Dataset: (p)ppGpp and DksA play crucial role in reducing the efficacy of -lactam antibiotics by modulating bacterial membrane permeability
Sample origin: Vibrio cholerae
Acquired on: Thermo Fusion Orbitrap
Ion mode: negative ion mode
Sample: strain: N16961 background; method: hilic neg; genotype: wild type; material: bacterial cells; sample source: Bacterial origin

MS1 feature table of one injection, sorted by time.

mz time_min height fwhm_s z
207.0463 7.64 1.9e4 9 -
124.0421 7.64 1.9e4 7 -
111.0273 7.64 1.9e4 7 -
318.9218 7.64 1.5e4 30 -
119.9468 7.64 1.3e4 34 -
378.9559 7.64 1.1e4 16 -
180.8399 7.64 8.9e3 11 -
171.8742 7.64 7.0e3 119 -
556.8607 7.64 6.7e3 11 -
85.0293 7.64 5.8e3 18 -
338.9425 7.64 5.2e3 11 -
420.8886 7.64 5.1e3 28 -
654.8637 7.64 5.0e3 53 -
92.9278 7.67 3.4e4 140 -
500.8941 7.67 1.1e4 14 -
298.9318 7.67 7.8e3 25 -
338.8853 7.67 7.4e3 37 -
580.9053 7.67 6.6e3 16 -
214.9496 7.67 5.6e3 51 -
134.0471 7.70 5.2e4 66 -
115.0399 7.70 4.4e4 27 -
278.9293 7.70 3.9e4 167 -
154.0621 7.70 1.9e4 58 -
458.9096 7.70 1.3e4 37 -
78.9589 7.70 1.2e4 97 -
532.8420 7.70 1.0e4 21 -
132.8677 7.70 8.1e3 165 -
71.0136 7.70 8.0e3 204 -
375.2485 7.70 7.4e3 28 -
416.8989 7.70 7.1e3 39 -
474.8574 7.70 6.6e3 30 -
518.8655 7.70 6.3e3 23 -
420.2507 7.70 5.7e3 90 -
330.8719 7.70 5.7e3 41 -
296.8747 7.70 5.6e3 18 -
696.8490 7.70 5.4e3 16 -
130.0872 7.73 2.3e4 301 -
236.9186 7.73 2.2e4 58 -
336.8880 7.73 1.8e4 35 -
352.9193 7.73 1.3e4 48 -
392.8544 7.73 7.9e3 46 -
312.8435 7.73 7.8e3 27 -
598.8713 7.73 7.8e3 19 -
498.8447 7.73 6.0e3 27 -
127.0147 7.73 6.0e3 30 -
556.8033 7.73 5.7e3 30 -
492.8234 7.73 5.6e3 18 -
264.9136 7.73 5.2e3 92 -
294.9605 7.76 1.7e4 55 -
180.8399 7.76 1.1e4 14 -
418.8908 7.76 1.0e4 28 -
232.9755 7.76 9.6e3 120 -
294.8773 7.76 8.0e3 34 -
614.8450 7.76 7.6e3 21 -
372.8644 7.76 6.8e3 48 -
400.8674 7.76 6.6e3 37 -
114.0559 7.76 6.5e3 165 -
354.9167 7.76 5.9e3 62 -
514.8759 7.76 5.4e3 37 -
144.0664 7.76 5.0e3 19 -
171.0662 7.76 4.8e3 30 -
89.0242 7.79 4.8e4 14 -
346.0560 7.79 1.1e4 58 -
410.8203 7.79 6.8e3 44 -
220.8873 7.79 6.3e3 44 -
426.0224 7.79 6.2e3 76 -
590.8017 7.79 6.0e3 25 -
470.8415 7.79 5.9e3 25 -
259.0226 7.82 1.1e4 55 -
450.8963 7.82 9.4e3 25 -
290.8613 7.82 8.0e3 90 -
328.8748 7.82 7.4e3 55 -
474.9408 7.82 7.4e3 37 -
630.8194 7.82 7.2e3 60 -
534.8394 7.82 6.4e3 78 -
378.9045 7.82 5.7e3 69 -
346.9284 7.82 5.1e3 53 -
387.2755 7.82 5.0e3 71 -
334.8957 7.85 1.6e4 112 -
434.8647 7.85 1.1e4 41 -
314.9058 7.85 9.7e3 55 -
280.9274 7.85 6.9e3 46 -
123.0086 7.85 5.3e3 69 -
234.1582 7.88 6.7e3 282 -
134.8945 7.91 5.1e4 9 -
108.9018 7.91 3.4e4 18 -
474.8834 7.91 1.1e4 342 -
556.8865 7.91 7.9e3 37 -
572.7770 7.91 7.8e3 43 -
388.8384 7.91 7.3e3 78 -
510.7948 7.91 7.2e3 32 -
508.7977 7.91 6.2e3 50 -
412.8179 7.91 5.5e3 69 -
386.7816 7.91 5.1e3 41 -
96.9219 7.91 5.0e3 82 -
389.2911 7.94 2.1e4 257 -
178.8429 7.94 1.8e4 294 -
256.8821 7.94 1.4e4 82 -
212.8741 7.94 9.3e3 35 -
314.8407 7.94 5.6e3 46 -
154.9282 7.97 6.7e3 71 -
312.8487 7.97 6.1e3 241 -
608.7724 7.97 4.9e3 12 -
191.0197 8.00 1.6e4 113 -
230.8403 8.00 1.1e4 106 -
417.3224 8.00 1.1e4 81 -
436.8625 8.00 6.6e3 37 -
428.8490 8.00 5.9e3 50 -
312.9268 8.00 5.6e3 122 -
606.7757 8.00 5.5e3 67 -
112.9991 8.00 5.2e3 43 -
352.8619 8.03 2.4e4 457 -
354.8594 8.03 1.3e4 266 -
338.9890 8.03 1.2e4 94 -
318.8644 8.03 9.1e3 51 -
490.8315 8.03 6.7e3 58 -
136.9910 8.03 5.2e3 44 -
270.9161 8.06 1.3e4 521 -
241.1810 8.06 5.4e3 41 -
134.0174 8.06 5.0e3 30 -
108.9018 8.09 4.5e4 12 -
376.9063 8.09 2.1e4 372 -
392.9378 8.09 1.1e4 211 -
143.9155 8.09 9.7e3 41 -
378.8856 8.09 7.0e3 67 -
412.8829 8.09 6.9e3 66 -
191.1077 8.09 6.2e3 152 -
426.8518 8.09 6.0e3 53 -
368.8931 8.12 1.3e4 533 -
88.0402 8.12 1.3e4 616 -
326.1108 8.12 5.2e3 165 -
632.8167 8.12 4.8e3 30 -
254.8848 8.15 2.6e4 264 -
344.8487 8.18 1.1e4 106 -
146.0457 8.18 1.0e4 78 -
524.7715 8.18 8.2e3 163 -
330.8798 8.18 7.8e3 200 -
232.8374 8.18 7.7e3 73 -
157.0514 8.18 5.9e3 28 -
306.8353 8.20 7.6e3 128 -
108.9018 8.23 4.6e4 11 -
406.9495 8.23 6.0e3 58 -
420.7786 8.23 5.5e3 96 -
117.9546 8.23 4.9e3 11 -
450.8386 8.26 1.5e4 376 -
115.0035 8.26 1.1e4 133 -
548.8158 8.26 1.1e4 259 -
147.0298 8.26 6.3e3 28 -
588.8086 8.26 5.4e3 39 -
80.9166 8.29 6.3e3 448 -
426.7942 8.32 9.8e3 48 -
205.1598 8.32 7.3e3 151 -
510.8601 8.32 6.1e3 99 -
408.8283 8.35 8.6e3 85 -
118.9181 8.35 8.2e3 80 -
90.9356 8.35 6.0e3 341 -
392.7971 8.35 6.0e3 250 -
131.0825 8.38 1.8e4 27 -
194.9466 8.38 1.6e4 138 -
130.0409 8.38 6.7e3 239 -
250.9817 8.38 5.1e3 30 -
428.7917 8.41 1.2e4 30 -
111.0086 8.41 5.9e3 76 -
322.8015 8.41 5.8e3 96 -
127.0511 8.41 4.8e3 19 -
466.8702 8.44 1.1e4 106 -
604.7825 8.44 5.2e3 32 -
171.1026 8.50 3.6e4 120 -
170.9021 8.50 1.2e4 115 -
131.0348 8.50 5.4e3 66 -
243.0754 8.53 2.0e4 11 -
227.1014 8.53 9.8e3 12 -
219.0309 8.53 7.9e3 18 -
203.0569 8.53 7.5e3 16 -
584.7926 8.53 5.4e3 39 -
157.0518 8.56 5.6e3 71 -
112.0402 8.56 5.6e3 64 -
115.0399 8.59 4.7e4 57 -
435.2697 8.59 9.8e3 30 -
132.0566 8.59 8.0e3 238 -
128.9594 8.59 7.0e3 142 -
132.0202 8.59 4.9e3 16 -
145.0141 8.59 4.9e3 27 -
106.0409 8.62 3.5e4 184 -
271.0816 8.62 1.2e4 12 -
247.0371 8.62 8.1e3 12 -
255.1076 8.62 6.3e3 9 -
105.0456 8.62 5.1e3 62 -
486.8155 8.65 8.7e3 87 -
442.8258 8.65 7.4e3 73 -
143.9784 8.65 6.2e3 129 -
490.7740 8.65 5.9e3 87 -
177.0920 8.65 5.7e3 136 -
85.0293 8.65 5.4e3 51 -
183.1026 8.65 5.1e3 96 -
176.8433 8.68 1.9e4 136 -
416.8412 8.68 5.7e3 289 -
328.8174 8.71 1.4e4 236 -
136.9910 8.71 5.6e3 206 -
354.8411 8.71 5.2e3 34 -
484.8421 8.71 5.0e3 7 -
147.0297 8.74 5.0e3 55 -
330.8147 8.80 1.2e4 140 -
502.7243 8.80 4.9e3 66 -
646.7935 8.82 8.9e3 58 -
390.2945 8.82 6.3e3 197 -
502.7897 8.82 5.4e3 105 -
122.0246 8.85 4.9e4 113 -
600.7021 8.85 5.1e3 16 -
134.0471 8.88 4.1e4 21 -
172.1059 8.88 5.7e3 181 -
490.8315 8.91 5.4e3 12 -
127.0011 8.94 4.5e4 9 -
127.0763 8.94 6.1e3 97 -
338.7755 8.94 5.0e3 23 -
404.7472 8.94 4.9e3 55 -
482.7609 8.94 4.8e3 14 -
215.0099 8.97 6.5e3 48 -
282.2522 8.97 6.2e3 232 -
354.8202 8.97 5.4e3 23 -
312.8435 8.97 5.4e3 19 -
484.7583 8.97 4.9e3 7 -
410.8263 9.00 5.8e3 97 -
134.8945 9.03 5.1e4 30 -
171.0665 9.03 5.4e3 46 -
211.1340 9.03 5.4e3 11 -
248.8688 9.06 6.7e3 142 -
98.9667 9.09 5.1e4 133 -
129.0556 9.09 4.3e4 195 -
334.8384 9.09 9.0e3 58 -
167.0713 9.09 4.9e3 35 -
127.0011 9.12 4.6e4 19 -
114.9801 9.12 2.0e4 170 -
428.8569 9.12 7.3e3 198 -
213.1860 9.12 6.5e3 129 -
143.0712 9.15 4.0e4 163 -
250.9817 9.18 5.0e3 21 -
144.0664 9.18 4.8e3 85 -
134.0471 9.21 4.0e4 19 -
161.0454 9.21 1.1e4 89 -
322.7441 9.21 6.1e3 87 -
516.7011 9.21 5.1e3 14 -
228.8481 9.24 1.0e4 186 -
111.0086 9.24 5.5e3 21 -
518.6984 9.24 5.5e3 143 -
302.7808 9.24 5.1e3 39 -
432.8728 9.27 7.5e3 193 -
220.7929 9.27 6.3e3 51 -
378.8647 9.27 5.9e3 46 -
406.8100 9.27 5.7e3 28 -
180.8400 9.30 1.1e4 48 -
384.7838 9.30 6.0e3 99 -
272.9135 9.30 5.2e3 44 -
133.0141 9.33 4.9e4 12 -
158.0821 9.33 5.3e3 32 -
452.8365 9.39 9.4e3 291 -
312.1722 9.39 8.1e3 200 -
127.0011 9.45 4.4e4 9 -
215.0328 9.45 5.2e3 67 -
380.8895 9.45 4.8e3 154 -
121.0391 9.47 6.1e3 129 -
402.7555 9.47 5.8e3 41 -
502.7244 9.47 5.7e3 27 -
486.8155 9.50 5.2e3 11 -
506.8054 9.53 7.3e3 124 -
173.1182 9.53 5.4e3 270 -
310.8513 9.56 1.3e4 120 -
238.8011 9.56 5.7e3 161 -
115.0399 9.59 4.7e4 58 -
127.0011 9.62 4.3e4 55 -
157.0517 9.62 5.1e3 25 -
246.8716 9.65 7.7e3 250 -
320.8043 9.65 6.1e3 48 -
322.8014 9.65 5.4e3 25 -
640.7203 9.65 4.8e3 16 -
117.9546 9.68 6.2e3 83 -
166.0621 9.68 5.0e3 50 -
304.7731 9.68 4.9e3 39 -
89.0242 9.71 5.0e4 7 -
180.8399 9.71 1.0e4 23 -
404.7471 9.71 5.1e3 43 -
122.0246 9.74 4.9e4 18 -
147.0297 9.77 5.2e3 41 -
130.0508 9.77 5.1e3 117 -
241.1811 9.80 5.8e3 149 -
325.1845 9.83 2.4e4 316 -
444.8232 9.83 6.8e3 126 -
624.7463 9.83 6.3e3 147 -
310.7940 9.83 5.1e3 78 -
412.9574 9.83 5.0e3 19 -
346.8460 9.86 8.0e3 167 -
336.9713 9.89 5.0e3 80 -
320.7469 9.92 6.0e3 113 -
143.9784 9.95 6.1e3 28 -
306.8534 9.95 5.4e3 41 -
157.0869 9.98 3.9e4 175 -
297.1532 9.98 1.6e4 413 -
506.7480 9.98 6.0e3 57 -
150.0672 9.98 5.3e3 44 -
122.0246 10.01 4.8e4 21 -
110.8988 10.01 4.5e4 163 -
280.8876 10.01 7.3e3 262 -
404.8124 10.01 7.2e3 264 -
140.0352 10.01 5.1e3 117 -
588.7510 10.04 7.0e3 62 -
161.9445 10.04 6.3e3 348 -
412.8829 10.04 5.1e3 28 -
265.1481 10.07 6.2e3 270 -
221.0667 10.07 5.2e3 30 -
120.0565 10.09 7.3e3 301 -
242.9854 10.09 6.8e3 271 -
352.9972 10.12 4.9e3 11 -
468.7922 10.18 6.8e3 381 -
272.8381 10.18 6.4e3 273 -
180.8399 10.21 9.0e3 43 -
127.0511 10.21 5.8e3 339 -
418.7240 10.21 5.0e3 71 -
98.9667 10.24 5.1e4 34 -
122.0246 10.24 4.9e4 14 -
178.8404 10.24 1.3e4 204 -
121.0405 10.24 7.3e3 44 -
372.8127 10.24 6.7e3 184 -
502.7897 10.30 5.6e3 25 -
105.0456 10.30 4.8e3 131 -
348.7863 10.33 5.3e3 323 -
384.7839 10.36 5.3e3 112 -
514.8184 10.36 5.0e3 80 -
224.7905 10.39 5.6e3 62 -
280.9274 10.39 5.4e3 43 -
566.7696 10.42 6.1e3 46 -
446.7635 10.42 5.6e3 62 -
98.9667 10.45 5.1e4 41 -
352.8678 10.48 5.4e3 51 -
125.9001 10.48 4.8e3 14 -
339.2001 10.51 7.0e3 128 -
490.9148 10.51 6.6e3 104 -
299.0026 10.51 5.5e3 35 -
115.0399 10.54 4.6e4 41 -
127.0011 10.54 3.8e4 19 -
144.1110 10.54 3.6e4 229 -
106.0409 10.57 3.5e4 37 -
148.0515 10.57 1.1e4 113 -
134.0358 10.57 1.1e4 147 -
82.0296 10.57 8.8e3 285 -
328.8228 10.57 7.9e3 69 -
220.7929 10.57 5.1e3 89 -
294.9032 10.60 4.9e4 743 -
124.0514 10.60 7.0e3 206 -
482.7609 10.60 5.2e3 23 -
336.7783 10.63 5.2e3 192 -
127.0763 10.63 5.2e3 42 -
158.0902 10.63 5.1e3 21 -
123.0279 10.63 5.0e3 149 -
368.8358 10.66 3.1e4 779 -
136.9225 10.66 7.3e3 103 -
213.1860 10.69 6.5e3 220 -
326.1108 10.69 5.9e3 30 -
114.0559 10.69 5.1e3 232 -
326.1879 10.71 6.5e3 250 -
165.0192 10.74 2.5e4 704 -
370.8908 10.74 8.4e3 37 -
157.0517 10.74 6.0e3 27 -
85.0293 10.74 4.9e3 112 -
522.7793 10.74 4.9e3 67 -
180.8400 10.77 9.6e3 57 -
572.8605 10.77 8.3e3 291 -
566.7876 10.80 8.6e3 58 -
526.7690 10.80 8.5e3 277 -
169.0869 10.80 6.4e3 344 -
530.8500 10.80 5.0e3 85 -
466.8129 10.83 1.5e4 724 -
134.9444 10.83 7.3e3 96 -
140.0464 10.83 6.1e3 19 -
686.8115 10.83 5.1e3 28 -
502.7897 10.83 4.9e3 53 -
115.0399 10.86 4.3e4 7 -
370.8333 10.86 1.9e4 741 -
550.8139 10.86 9.5e3 27 -
236.8613 10.86 8.6e3 257 -
120.9276 10.86 5.4e3 85 -
370.8151 10.89 1.3e4 130 -
279.2332 10.89 6.4e3 308 -
534.8482 10.95 6.6e3 39 -
133.9496 10.95 5.6e3 25 -
532.8420 11.01 5.9e3 7 -
129.0556 11.04 4.3e4 27 -
468.8104 11.04 1.1e4 476 -
492.8368 11.04 6.2e3 103 -
166.0621 11.04 5.2e3 101 -
506.7481 11.04 5.1e3 25 -
622.7494 11.07 7.1e3 69 -
269.2488 11.07 7.0e3 128 -
272.9135 11.07 5.4e3 197 -
508.7457 11.07 5.4e3 11 -
418.7240 11.10 5.3e3 69 -
322.7442 11.13 6.2e3 264 -
375.2485 11.13 5.4e3 30 -
402.7557 11.13 4.8e3 71 -
311.1689 11.19 3.8e4 369 -
140.0351 11.19 5.4e3 43 -
